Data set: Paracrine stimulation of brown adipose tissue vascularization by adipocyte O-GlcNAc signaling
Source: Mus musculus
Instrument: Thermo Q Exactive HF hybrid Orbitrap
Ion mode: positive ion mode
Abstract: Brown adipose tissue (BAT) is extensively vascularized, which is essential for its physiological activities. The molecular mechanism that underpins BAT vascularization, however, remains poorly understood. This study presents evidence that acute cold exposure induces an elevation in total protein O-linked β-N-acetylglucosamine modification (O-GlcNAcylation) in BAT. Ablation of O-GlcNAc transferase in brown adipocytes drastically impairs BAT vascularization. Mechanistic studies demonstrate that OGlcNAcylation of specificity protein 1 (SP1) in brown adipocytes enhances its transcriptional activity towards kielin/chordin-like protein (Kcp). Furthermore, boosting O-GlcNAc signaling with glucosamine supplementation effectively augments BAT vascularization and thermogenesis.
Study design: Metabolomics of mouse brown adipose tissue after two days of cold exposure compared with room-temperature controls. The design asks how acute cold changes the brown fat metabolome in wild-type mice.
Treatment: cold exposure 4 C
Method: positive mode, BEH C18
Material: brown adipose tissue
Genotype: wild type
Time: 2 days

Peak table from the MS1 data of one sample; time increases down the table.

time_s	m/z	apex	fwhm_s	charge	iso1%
516	579.294	2.9e6	3	1	37
516	317.115	1.8e6	3	1	13
516	200.201	1.8e6	3	-	-
516	448.343	1.4e6	3	1	33
516	363.112	9.6e5	3	-	-
516	270.243	5.9e5	2	-	-
516	363.311	4.9e5	4	-	-
516	197.581	4.3e5	3	-	-
516	347.134	4.0e5	3	-	-
516	378.087	4.0e5	3	-	-
516	75.284	3.6e5	3	-	-
517	163.039	1.6e6	3	-	-
517	181.050	1.4e6	3	-	-
517	121.029	9.4e5	3	-	-
517	381.084	7.1e5	3	-	-
517	285.167	7.0e5	3	-	-
517	379.084	6.3e5	3	-	-
517	298.274	5.2e6	3	1	20
517	143.959	2.9e6	11	-	-
517	286.310	1.3e6	3	1	21
517	263.237	5.7e5	5	1	24
517	100.957	5.2e5	353	-	-
518	277.216	6.8e5	4	1	21
518	256.227	5.8e5	3	-	-
518	244.227	3.8e5	3	-	-
518	251.201	3.6e5	3	-	-
518	212.201	4.2e6	3	1	12
518	234.183	8.3e5	3	-	-
518	96.972	3.6e5	110	-	-
519	356.352	2.2e6	5	1	23
519	383.204	1.5e6	3	1	21
519	361.222	1.1e6	3	1	22
519	378.249	3.6e5	3	-	-
519	177.164	3.4e5	3	-	-
519	242.284	1.5e6	3	1	17
519	328.321	7.3e5	4	1	17
519	227.201	7.0e5	3	-	-
519	293.209	6.0e5	5	1	18
519	219.175	5.9e5	4	-	-
519	285.242	4.8e5	5	1	20
520	253.216	3.9e5	5	-	-
521	125.986	1.7e6	3	-	-
521	273.185	7.6e5	3	1	17
521	271.227	7.3e5	5	1	21
521	284.153	5.0e5	2	-	-
521	265.177	4.0e5	5	-	-
521	278.248	4.2e6	5	1	18
521	284.258	7.8e5	2	-	-
521	221.085	7.0e5	3	-	-
521	163.061	4.7e5	3	-	-
521	306.240	4.1e5	2	-	-
521	261.221	4.0e5	6	-	-
521	243.196	3.9e5	4	-	-
522	224.201	6.1e5	4	1	16
522	334.214	5.2e5	5	1	23
522	130.988	1.4e6	128	-	-
522	132.983	5.5e5	128	-	-
523	360.362	4.4e5	3	-	-
523	142.035	3.4e5	97	-	-
523	134.997	9.1e5	70	-	-
523	341.316	8.0e5	6	1	24
523	172.988	5.1e5	105	-	-
524	143.959	2.9e6	13	-	-
524	400.342	1.4e6	3	1	27
524	173.985	1.0e6	178	-	-
525	75.044	4.6e6	19	-	-
525	140.962	2.8e6	17	-	-
525	320.256	4.5e6	4	1	20
525	255.232	1.5e6	4	1	15
525	263.237	5.0e5	4	-	-
525	110.009	3.9e5	95	-	-
526	301.216	2.9e6	3	1	23
526	341.209	1.2e6	3	1	23
526	219.175	8.6e5	3	1	17
527	314.305	6.4e5	4	1	19
527	333.204	5.3e5	3	-	-
527	191.180	5.2e5	3	-	-
528	265.177	4.5e6	3	1	15
528	243.196	1.7e6	3	-	-
528	183.175	1.1e6	3	-	-
528	225.185	1.0e6	3	-	-
528	260.222	9.5e5	3	-	-
528	207.175	7.1e5	3	-	-
528	95.086	6.6e5	4	-	-
528	165.164	5.3e5	3	-	-
528	327.148	5.3e5	3	-	-
528	321.148	4.5e5	3	-	-
528	223.169	3.5e5	6	-	-
528	389.172	3.3e5	4	-	-
528	317.209	8.2e5	6	1	19
529	426.358	3.3e6	2	1	26
529	125.986	1.6e6	9	-	-
529	315.193	2.7e6	2	1	18
529	107.049	2.2e6	3	-	-
529	181.086	7.6e5	2	-	-
529	338.269	3.3e5	2	-	-
530	300.290	1.1e6	3	1	17
530	309.242	6.3e5	3	1	14
530	227.164	4.5e5	4	-	-
530	322.271	4.0e5	5	-	-
530	195.138	3.3e5	3	-	-
531	319.224	3.9e6	3	1	18
531	295.227	2.6e6	6	1	19
531	335.219	1.6e6	4	1	20
531	277.216	1.1e6	3	1	18
531	312.253	4.5e5	3	-	-
531	155.107	3.7e5	4	-	-
532	255.232	1.8e6	3	1	16
532	252.196	4.4e5	3	-	-
532	444.368	4.3e5	3	1	27
532	237.221	4.2e5	3	-	-
532	503.315	4.1e5	2	-	-
532	206.167	4.0e5	3	-	-
532	290.269	3.5e5	4	-	-
532	525.298	3.3e5	2	-	-
533	304.248	4.4e6	3	1	18
533	111.117	3.6e6	3	1	10
533	287.222	2.1e6	5	1	15
533	332.279	9.0e5	3	1	19
533	227.201	3.3e5	3	-	-
533	214.217	7.1e5	3	-	-
534	297.204	2.2e6	2	1	14
534	275.222	9.5e5	2	1	15
534	257.211	6.0e5	2	-	-
534	357.279	4.1e5	3	-	-
536	403.233	3.4e6	2	1	21
536	425.215	3.1e6	2	1	20
536	269.211	2.8e6	3	1	17
536	291.193	2.4e6	3	1	16
536	251.201	9.9e5	3	1	13
536	286.238	7.4e5	3	-	-
536	314.342	6.4e5	3	1	17
536	492.309	6.1e5	3	1	24
536	253.216	5.3e5	4	-	-
536	293.209	4.4e5	4	-	-
536	329.159	4.0e5	2	-	-
536	226.217	5.0e6	4	1	16
536	140.962	2.8e6	32	-	-
536	161.012	2.2e6	89	-	-
536	248.199	1.2e6	3	1	17
536	191.180	6.0e5	3	-	-
536	209.190	5.0e5	3	-	-
536	233.190	3.4e5	5	-	-
537	143.959	2.6e6	25	-	-
537	212.165	7.6e5	3	-	-
537	144.981	3.4e5	196	-	-
537	175.988	3.4e5	65	-	-
537	270.316	2.4e6	4	1	20
537	225.185	1.4e6	2	1	15
537	207.175	8.9e5	2	-	-
537	405.261	3.8e5	3	-	-
538	119.019	9.7e5	235	-	-
538	468.309	9.3e5	2	1	22
538	115.037	4.7e5	36	-	-
539	214.217	2.0e6	3	1	13
539	281.247	9.7e5	6	1	21
539	327.232	8.1e5	3	-	-
539	236.199	3.4e5	2	-	-
539	125.986	1.4e6	5	-	-
539	388.394	1.1e6	3	1	26
539	321.240	8.5e5	5	-	-
540	343.224	3.9e6	2	1	24
540	255.232	1.2e6	3	-	-
540	350.230	5.7e5	8	-	-
540	285.221	4.8e5	2	-	-
540	194.115	4.3e5	4	-	-
540	280.225	4.3e5	3	-	-
540	518.325	1.5e6	4	1	25
540	542.325	1.0e6	3	1	28
540	241.216	4.8e5	3	-	-
540	278.639	3.7e5	4	-	-
540	290.639	3.6e5	2	-	-
541	276.232	2.3e6	5	1	17
541	299.186	1.7e6	3	-	-
541	325.162	1.6e6	3	1	9
541	298.214	6.7e5	5	-	-
541	331.212	6.5e5	2	-	-
541	145.035	3.6e5	68	-	-
541	285.170	3.4e5	2	-	-
541	320.256	4.6e6	4	1	19
541	280.263	4.5e6	4	1	19
541	320.207	1.0e6	3	-	-
541	317.196	6.2e5	2	-	-
541	269.616	5.6e5	2	2	23
541	156.139	4.9e5	3	-	-
541	343.332	4.7e5	4	-	-
541	263.237	4.5e5	6	1	20
542	500.278	2.0e6	3	1	25
542	182.154	1.7e6	3	1	12
542	212.165	1.5e6	4	1	22
542	250.141	1.3e6	3	-	-
542	226.180	1.3e6	4	1	16
542	476.278	1.0e6	4	1	21
542	149.012	9.3e5	118	-	-
542	428.374	4.8e5	2	-	-
542	204.136	4.1e5	3	-	-
542	299.258	4.0e5	4	-	-
542	210.149	3.6e5	3	-	-
542	205.144	3.4e5	4	-	-
543	267.193	1.6e6	2	1	15
